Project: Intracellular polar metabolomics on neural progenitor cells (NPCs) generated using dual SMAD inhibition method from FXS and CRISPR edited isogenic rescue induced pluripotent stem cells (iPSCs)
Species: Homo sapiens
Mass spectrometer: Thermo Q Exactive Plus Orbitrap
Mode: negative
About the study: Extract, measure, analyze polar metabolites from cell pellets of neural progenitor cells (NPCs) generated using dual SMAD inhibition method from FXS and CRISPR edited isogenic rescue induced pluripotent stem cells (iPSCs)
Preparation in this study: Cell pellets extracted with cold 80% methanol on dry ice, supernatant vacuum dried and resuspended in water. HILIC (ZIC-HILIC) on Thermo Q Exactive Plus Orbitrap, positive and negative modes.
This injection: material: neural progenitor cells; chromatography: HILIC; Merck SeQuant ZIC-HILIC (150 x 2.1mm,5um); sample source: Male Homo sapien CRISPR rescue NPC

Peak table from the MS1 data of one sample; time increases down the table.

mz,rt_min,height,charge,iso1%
108.032,6.66,9.3e4,-,-
121.003,6.66,9.1e4,-,-
252.088,6.66,8.8e4,-,-
165.055,6.66,8.3e4,-,-
134.051,6.69,2.8e5,-,-
135.011,6.69,1.8e5,-,-
312.172,6.69,1.6e5,-,-
142.998,6.69,1.4e5,-,-
128.009,6.69,1.2e5,-,-
168.049,6.69,8.5e4,-,-
288.021,6.69,7.4e5,-,-
89.013,6.74,2.0e5,-,-
156.056,6.74,1.8e5,-,-
79.956,6.74,1.8e5,-,-
203.057,6.74,1.5e5,-,-
182.046,6.74,1.5e5,-,-
163.039,6.74,1.4e5,-,-
96.044,6.74,1.3e5,-,-
171.102,6.74,1.2e5,-,-
187.108,6.74,1.2e5,-,-
132.029,6.74,1.2e5,-,-
246.099,6.74,1.1e5,-,-
172.046,6.74,9.9e4,-,-
124.015,6.74,9.3e4,-,-
278.116,6.74,8.8e4,-,-
240.100,6.74,8.3e4,-,-
151.060,6.76,5.9e5,-,-
238.128,6.76,1.8e5,-,-
164.082,6.76,1.6e5,-,-
267.066,6.76,1.4e5,1,7
391.155,6.76,1.2e5,-,-
366.053,6.76,1.1e5,-,-
118.003,6.76,9.5e4,-,-
196.028,6.76,8.7e4,-,-
383.123,6.76,1.5e5,1,19
139.006,6.78,2.8e5,-,-
202.048,6.78,2.0e5,-,-
124.006,6.78,1.5e5,-,-
197.092,6.78,1.2e5,-,-
294.179,6.78,9.9e4,-,-
236.105,6.78,8.4e4,-,-
355.034,6.79,1.3e5,-,-
232.028,6.79,1.0e5,-,-
152.001,6.81,6.4e5,-,-
94.976,6.81,2.0e5,-,-
432.009,6.81,1.2e5,1,19
146.024,6.81,1.1e5,-,-
367.118,6.81,1.0e5,1,14
413.999,6.81,9.5e4,-,-
185.111,6.81,9.0e4,-,-
120.065,6.83,5.7e5,-,-
166.017,6.83,2.4e5,-,-
103.002,6.83,1.3e5,-,-
100.984,6.83,1.2e5,-,-
134.017,6.83,1.1e5,-,-
134.051,6.85,2.5e5,-,-
168.066,6.85,1.3e5,-,-
162.055,6.85,1.0e5,-,-
221.154,6.85,9.8e4,-,-
134.096,6.88,9.1e4,-,-
147.029,6.90,1.8e5,-,-
172.965,6.90,1.1e5,-,-
102.026,6.90,8.8e4,-,-
129.031,6.92,8.1e5,-,-
103.998,6.92,1.2e5,-,-
390.064,6.92,8.3e4,-,-
155.946,6.95,7.3e5,-,-
312.899,6.95,1.5e5,-,-
207.066,6.95,1.5e5,-,-
154.050,6.95,1.4e5,-,-
134.972,6.95,1.1e5,-,-
156.066,6.95,1.0e5,-,-
133.997,6.95,9.0e4,-,-
117.054,6.95,8.8e4,-,-
154.098,6.95,8.7e4,-,-
468.042,6.95,1.0e5,1,35
77.968,6.97,5.0e5,-,-
121.028,6.97,2.4e5,-,-
72.992,6.97,1.4e5,-,-
206.030,6.97,1.2e5,-,-
198.088,6.97,1.2e5,-,-
181.061,6.97,8.6e4,-,-
118.021,6.97,8.4e4,-,-
87.007,7.00,7.0e5,-,-
174.961,7.00,2.9e5,-,-
74.992,7.00,2.9e5,-,-
253.086,7.00,1.8e5,-,-
134.959,7.00,1.0e5,-,-
88.003,7.00,9.6e4,-,-
130.040,7.02,8.8e5,-,-
187.062,7.02,4.2e5,-,-
160.051,7.02,3.6e5,-,-
158.046,7.02,2.9e5,-,-
174.066,7.02,2.2e5,-,-
119.060,7.02,1.9e5,-,-
89.013,7.02,1.8e5,-,-
170.046,7.02,1.6e5,-,-
165.077,7.02,1.4e5,-,-
122.060,7.02,1.4e5,-,-
158.035,7.02,1.4e5,-,-
199.073,7.02,1.3e5,-,-
155.035,7.02,1.2e5,-,-
176.046,7.02,1.2e5,-,-
164.082,7.02,1.2e5,-,-
142.040,7.02,1.1e5,-,-
153.030,7.02,1.0e5,-,-
164.071,7.02,9.9e4,-,-
213.077,7.02,9.5e4,-,-
177.041,7.02,9.4e4,-,-
108.032,7.02,9.0e4,-,-
136.014,7.02,8.9e4,-,-
159.067,7.04,7.4e5,-,-
107.024,7.04,5.8e5,-,-
172.062,7.04,4.3e5,-,-
146.071,7.04,4.0e5,-,-
94.003,7.04,3.3e5,-,-
116.024,7.04,3.2e5,-,-
76.003,7.04,3.1e5,-,-
135.055,7.04,2.6e5,-,-
164.046,7.04,2.6e5,-,-
120.019,7.04,2.4e5,-,-
108.055,7.04,2.2e5,-,-
96.055,7.04,1.8e5,-,-
135.066,7.04,1.7e5,-,-
94.976,7.04,1.7e5,-,-
138.030,7.04,1.6e5,-,-
118.003,7.04,1.5e5,-,-
111.055,7.04,1.5e5,-,-
203.093,7.04,1.5e5,-,-
132.019,7.04,1.5e5,-,-
232.084,7.04,1.4e5,-,-
135.019,7.04,1.3e5,-,-
182.046,7.04,1.3e5,-,-
98.035,7.04,1.3e5,-,-
162.030,7.04,1.2e5,-,-
244.084,7.04,1.2e5,-,-
180.077,7.04,1.2e5,-,-
203.056,7.04,1.2e5,-,-
140.045,7.04,1.1e5,-,-
189.041,7.04,1.0e5,-,-
149.035,7.04,9.6e4,-,-
215.056,7.04,9.6e4,-,-
212.057,7.04,8.4e4,-,-
348.087,7.05,2.5e5,1,12
147.029,7.07,1.8e5,-,-
137.986,7.07,1.1e5,-,-
165.018,7.09,1.8e5,-,-
95.013,7.09,1.6e5,-,-
153.055,7.09,1.4e5,-,-
378.134,7.09,1.1e5,-,-
102.026,7.09,1.1e5,-,-
78.965,7.11,3.7e5,-,-
94.976,7.11,1.9e5,-,-
94.982,7.11,1.7e5,-,-
148.990,7.11,1.3e5,-,-
178.050,7.11,1.1e5,-,-
386.973,7.14,2.5e5,-,-
403.556,7.14,2.0e5,2,29
290.088,7.14,1.7e5,-,-
171.077,7.14,1.4e5,-,-
71.012,7.16,6.2e5,-,-
90.970,7.16,2.8e5,-,-
308.995,7.16,1.3e5,-,-
239.003,7.16,1.2e5,-,-
164.034,7.16,8.6e4,-,-
134.051,7.19,2.5e5,-,-
114.027,7.19,1.2e5,-,-
155.009,7.19,1.0e5,-,-
95.060,7.19,1.0e5,-,-
172.070,7.19,1.0e5,-,-
201.088,7.19,8.9e4,-,-
217.072,7.19,8.9e4,-,-
157.086,7.19,8.4e4,-,-
196.074,7.21,2.4e5,-,-
123.901,7.21,1.2e5,-,-
267.093,7.21,9.3e4,-,-
94.982,7.23,1.4e5,-,-
217.029,7.26,8.4e5,-,-
134.052,7.26,1.9e5,-,-
297.823,7.26,1.0e5,-,-
255.822,7.28,4.4e5,-,-
257.819,7.28,4.3e5,-,-
134.041,7.28,2.3e5,-,-
170.832,7.28,1.5e5,-,-
260.980,7.28,1.2e5,-,-
258.982,7.28,9.2e4,-,-
259.816,7.29,1.1e5,-,-
175.062,7.31,7.0e5,-,-
133.040,7.31,3.7e5,-,-
119.024,7.31,3.1e5,-,-
185.082,7.31,2.7e5,-,-
156.056,7.31,2.5e5,-,-
169.833,7.31,2.4e5,-,-
89.013,7.31,2.2e5,-,-
161.082,7.31,2.0e5,-,-
203.093,7.31,2.0e5,-,-
199.061,7.31,2.0e5,-,-
162.077,7.31,1.9e5,-,-
224.094,7.31,1.7e5,-,-
191.093,7.31,1.7e5,-,-
138.030,7.31,1.6e5,-,-
142.040,7.31,1.6e5,-,-
146.054,7.31,1.5e5,-,-
96.055,7.31,1.5e5,-,-
135.066,7.31,1.5e5,-,-
165.077,7.31,1.5e5,-,-
199.073,7.31,1.4e5,-,-
176.046,7.31,1.3e5,-,-
251.105,7.31,1.3e5,-,-
203.057,7.31,1.3e5,-,-
176.082,7.31,1.1e5,-,-
213.077,7.31,1.0e5,-,-
267.100,7.31,1.0e5,-,-
201.088,7.31,9.2e4,-,-
162.041,7.31,8.5e4,-,-
162.030,7.31,8.3e4,-,-
134.035,7.33,7.6e5,-,-
330.862,7.33,2.3e5,1,14
216.036,7.33,1.9e5,-,-
167.836,7.33,1.9e5,-,-
211.001,7.33,1.6e5,-,-
171.831,7.33,1.1e5,-,-
226.012,7.33,1.1e5,-,-
151.062,7.33,1.0e5,-,-
168.835,7.33,9.1e4,-,-
215.056,7.33,8.3e4,-,-
254.882,7.33,6.5e5,-,-
92.927,7.35,6.9e5,-,-
252.884,7.35,6.7e5,-,-
199.804,7.35,5.9e5,-,-
201.801,7.35,1.5e5,-,-
208.985,7.35,1.2e5,-,-
378.098,7.36,4.5e5,1,13
293.176,7.36,3.5e5,-,-
328.169,7.36,1.6e5,1,29
258.837,7.36,9.7e4,-,-
132.867,7.38,6.9e5,-,-
134.893,7.38,6.8e5,-,-
228.993,7.38,5.0e5,1,9
173.008,7.38,3.5e5,-,-
155.910,7.38,3.2e5,-,-
157.907,7.38,2.7e5,-,-
283.030,7.38,1.1e5,-,-
72.992,7.38,1.1e5,-,-
239.003,7.38,9.1e4,-,-
212.928,7.40,3.7e5,-,-
230.904,7.40,3.6e5,-,-
168.831,7.40,2.9e5,-,-
136.891,7.40,2.4e5,-,-
262.996,7.40,2.0e5,-,-
232.901,7.40,1.7e5,-,-
170.023,7.40,1.5e5,-,-
130.956,7.40,1.5e5,-,-
182.824,7.40,1.3e5,-,-
257.939,7.40,1.1e5,-,-
260.998,7.40,1.9e5,-,-
165.836,7.42,7.1e5,-,-
166.835,7.42,5.7e5,-,-
134.864,7.42,4.0e5,-,-
136.862,7.42,2.2e5,-,-
337.898,7.42,1.6e5,-,-
174.838,7.42,1.4e5,-,-
163.839,7.45,7.6e5,-,-
363.023,7.45,6.1e5,1,13
311.912,7.45,3.3e5,-,-
138.874,7.45,3.1e5,-,-
136.876,7.45,3.0e5,-,-
167.833,7.45,2.0e5,-,-
335.902,7.45,1.8e5,-,-
362.027,7.45,1.6e5,-,-
221.049,7.45,1.1e5,-,-
315.905,7.45,1.0e5,-,-
136.039,7.45,9.8e4,-,-
266.804,7.45,8.9e4,-,-
192.051,7.45,8.4e4,-,-
114.027,7.45,8.3e4,-,-
336.899,7.45,6.5e5,-,-
378.152,7.45,4.3e5,1,15
150.041,7.47,1.7e5,-,-
333.916,7.47,1.2e5,-,-
418.112,7.48,1.8e5,1,14
278.929,7.48,1.1e5,-,-
338.895,7.48,9.4e4,-,-
371.008,7.48,9.3e4,-,-
144.869,7.50,6.5e5,-,-
329.923,7.50,4.1e5,-,-
267.035,7.50,1.4e5,-,-
441.000,7.50,1.2e5,1,33
152.883,7.50,1.1e5,-,-
130.883,7.50,8.7e4,-,-
284.049,7.50,8.4e5,-,-
445.158,7.50,1.2e5,1,17
131.036,7.52,6.0e5,-,-
248.054,7.52,3.0e5,-,-
277.931,7.52,2.0e5,-,-
320.092,7.52,1.6e5,1,14
135.055,7.52,1.4e5,-,-
268.801,7.52,1.1e5,-,-
174.066,7.52,1.1e5,-,-
148.062,7.52,8.7e4,-,-
510.876,7.52,9.0e4,1,28
207.068,7.54,1.5e5,-,-
217.059,7.54,1.5e5,-,-
200.057,7.54,1.1e5,-,-
217.057,7.54,1.0e5,-,-
130.893,7.57,9.0e4,-,-
379.082,7.57,1.9e5,-,-
412.825,7.57,9.8e4,1,28
246.057,7.59,7.4e5,-,-
144.869,7.59,6.7e5,-,-
377.086,7.59,6.0e5,-,-
366.886,7.59,4.9e5,1,20
78.958,7.59,3.2e5,-,-
279.039,7.59,3.1e5,1,13
148.863,7.59,2.7e5,-,-
293.891,7.59,2.0e5,-,-
174.946,7.59,1.6e5,-,-
396.865,7.59,1.4e5,-,-
344.077,7.59,1.4e5,-,-
484.880,7.59,1.1e5,-,-
352.858,7.59,1.1e5,1,32
170.832,7.59,8.5e4,-,-
364.889,7.60,9.1e5,-,-
430.836,7.60,2.0e5,-,-
371.868,7.60,2.0e5,-,-
346.891,7.61,4.2e5,-,-
346.879,7.61,2.9e5,1,23
442.867,7.61,2.2e5,-,-
135.030,7.61,1.9e5,-,-
197.957,7.61,1.9e5,-,-
294.888,7.61,1.6e5,-,-
252.942,7.61,1.5e5,-,-
116.006,7.61,1.1e5,-,-
444.863,7.61,1.1e5,1,31
126.902,7.61,9.8e4,-,-
550.769,7.61,9.8e4,-,-
288.916,7.61,9.5e4,-,-
424.856,7.61,9.4e4,-,-
290.088,7.62,8.0e5,1,12
372.865,7.62,1.3e5,1,23
344.110,7.62,1.1e5,-,-
370.869,7.64,7.6e5,-,-
198.954,7.64,7.3e5,-,-
196.064,7.64,2.7e5,-,-
326.065,7.64,2.6e5,1,22
311.902,7.64,2.2e5,-,-
312.899,7.64,2.0e5,-,-
348.888,7.64,1.8e5,-,-
199.953,7.64,9.7e4,-,-
508.813,7.64,1.5e5,-,-
119.034,7.66,8.6e5,-,-
146.866,7.66,8.2e5,-,-
158.045,7.66,6.1e5,-,-
332.916,7.66,6.0e5,-,-
126.935,7.66,4.8e5,-,-
257.925,7.66,3.7e5,-,-
199.019,7.66,3.3e5,-,-
103.002,7.66,2.8e5,-,-
110.925,7.66,2.8e5,-,-
259.921,7.66,2.4e5,-,-
143.047,7.66,2.2e5,-,-
270.899,7.66,2.0e5,-,-
365.889,7.66,1.9e5,-,-
82.945,7.66,1.8e5,-,-
112.922,7.66,1.7e5,-,-
218.068,7.66,1.0e5,-,-
252.065,7.66,8.7e4,-,-
276.932,7.67,7.9e5,-,-
287.912,7.67,7.5e5,-,-
268.902,7.67,4.4e5,-,-
105.018,7.69,7.4e5,-,-
234.921,7.69,7.1e5,-,-
319.006,7.69,5.8e5,1,11
130.035,7.69,3.6e5,-,-
121.032,7.69,3.3e5,-,-
239.077,7.69,3.1e5,-,-
289.909,7.69,3.0e5,1,17
306.077,7.69,2.9e5,-,-
378.098,7.69,2.5e5,1,13
275.935,7.69,2.4e5,-,-
290.906,7.69,1.9e5,-,-
281.036,7.69,1.5e5,-,-
260.918,7.69,1.4e5,-,-
162.041,7.69,1.1e5,-,-
84.942,7.69,1.1e5,-,-
155.946,7.69,1.1e5,-,-
283.030,7.69,4.5e5,1,4
318.010,7.69,1.2e5,-,-
282.033,7.69,1.0e5,-,-
361.007,7.71,4.4e5,1,15
132.041,7.71,2.6e5,-,-
171.077,7.71,1.8e5,-,-
170.045,7.71,1.7e5,-,-
161.008,7.71,1.4e5,-,-
230.904,7.71,1.4e5,-,-
360.011,7.71,1.2e5,-,-
156.029,7.71,1.0e5,-,-
160.841,7.73,8.0e5,-,-
211.973,7.73,3.0e5,-,-
213.970,7.73,2.1e5,-,-
